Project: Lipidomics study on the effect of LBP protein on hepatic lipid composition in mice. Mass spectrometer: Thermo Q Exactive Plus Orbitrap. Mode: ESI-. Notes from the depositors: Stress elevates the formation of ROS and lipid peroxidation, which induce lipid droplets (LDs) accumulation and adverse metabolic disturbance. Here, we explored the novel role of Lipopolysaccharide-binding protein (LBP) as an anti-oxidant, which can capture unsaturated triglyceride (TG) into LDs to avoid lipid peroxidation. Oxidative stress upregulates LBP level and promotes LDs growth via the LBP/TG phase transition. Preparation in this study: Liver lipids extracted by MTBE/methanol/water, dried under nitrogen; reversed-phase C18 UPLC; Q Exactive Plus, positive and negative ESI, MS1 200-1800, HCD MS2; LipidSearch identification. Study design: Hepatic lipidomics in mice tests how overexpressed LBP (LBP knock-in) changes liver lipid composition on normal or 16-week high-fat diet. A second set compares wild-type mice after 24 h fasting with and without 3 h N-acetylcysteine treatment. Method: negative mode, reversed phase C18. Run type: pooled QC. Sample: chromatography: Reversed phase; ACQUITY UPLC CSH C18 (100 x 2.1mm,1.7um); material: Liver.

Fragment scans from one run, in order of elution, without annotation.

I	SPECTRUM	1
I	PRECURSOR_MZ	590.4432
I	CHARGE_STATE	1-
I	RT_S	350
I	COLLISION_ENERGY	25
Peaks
590.4415 | 100
365.3386 | 13
350.2362 | 2
227.8692 | 4
227.8470 | 2
194.1923 | 2
135.9120 | 2
103.0134 | 2
82.9746 | 2
END

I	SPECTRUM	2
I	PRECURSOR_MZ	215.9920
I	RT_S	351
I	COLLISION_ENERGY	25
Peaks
215.9918 | 100
144.0069 | 2
END

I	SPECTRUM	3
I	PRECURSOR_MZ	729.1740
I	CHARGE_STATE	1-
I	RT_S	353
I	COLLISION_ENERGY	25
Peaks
430.0722 | 7
320.8831 | 8
304.9137 | 10
239.0562 | 7
223.0264 | 16
174.9535 | 12
165.0392 | 100
149.0074 | 10
91.0204 | 29
END

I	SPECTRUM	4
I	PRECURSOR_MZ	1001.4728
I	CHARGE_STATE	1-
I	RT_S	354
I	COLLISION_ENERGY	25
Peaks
909.1479 | 4
865.4962 | 50
327.2307 | 100
283.2406 | 36
229.1937 | 6
150.9798 | 3
145.8211 | 3
110.9403 | 4
END

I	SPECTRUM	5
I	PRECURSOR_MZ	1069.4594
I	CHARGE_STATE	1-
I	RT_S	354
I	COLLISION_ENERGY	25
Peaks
865.4961 | 73
445.8823 | 5
327.2308 | 100
314.9864 | 6
283.2417 | 36
229.1946 | 7
157.7981 | 5
154.0887 | 6
112.9840 | 6
89.0075 | 6
END

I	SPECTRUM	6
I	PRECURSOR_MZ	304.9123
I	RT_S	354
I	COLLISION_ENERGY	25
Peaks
304.9130 | 4
227.8881 | 5
174.9542 | 100
158.9780 | 4
146.9592 | 16
END

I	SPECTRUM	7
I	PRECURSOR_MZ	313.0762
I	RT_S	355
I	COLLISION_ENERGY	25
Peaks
284.9149 | 19
255.2313 | 54
244.8858 | 40
227.9811 | 35
176.8995 | 43
149.8077 | 17
91.0203 | 80
75.0071 | 100
END

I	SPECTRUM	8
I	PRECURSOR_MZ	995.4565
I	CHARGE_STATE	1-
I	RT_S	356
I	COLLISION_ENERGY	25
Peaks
639.2189 | 18
621.1942 | 19
519.1769 | 14
328.9931 | 100
310.9837 | 19
256.0413 | 13
165.1175 | 14
144.9036 | 15
84.9316 | 14
END

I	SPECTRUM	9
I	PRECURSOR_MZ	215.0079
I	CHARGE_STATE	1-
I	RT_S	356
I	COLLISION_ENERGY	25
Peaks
215.1255 | 1
215.0568 | 1
215.0471 | 1
215.0079 | 100
214.9583 | 1
END

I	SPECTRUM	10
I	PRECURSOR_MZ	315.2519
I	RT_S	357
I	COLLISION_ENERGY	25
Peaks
315.2518 | 100
287.2195 | 2
246.9441 | 3
246.8811 | 3
178.9455 | 2
112.9841 | 3
77.9662 | 1
END

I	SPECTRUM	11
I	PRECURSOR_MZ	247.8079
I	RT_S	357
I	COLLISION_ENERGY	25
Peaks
247.8081 | 100
180.0321 | 4
131.8359 | 3
116.1073 | 3
END

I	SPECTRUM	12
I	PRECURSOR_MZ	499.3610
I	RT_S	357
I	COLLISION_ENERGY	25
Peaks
499.3611 | 42
294.8842 | 49
261.1317 | 40
255.2314 | 100
243.1216 | 31
226.9630 | 16
187.0953 | 44
174.9546 | 23
158.9762 | 25
125.0952 | 77
END
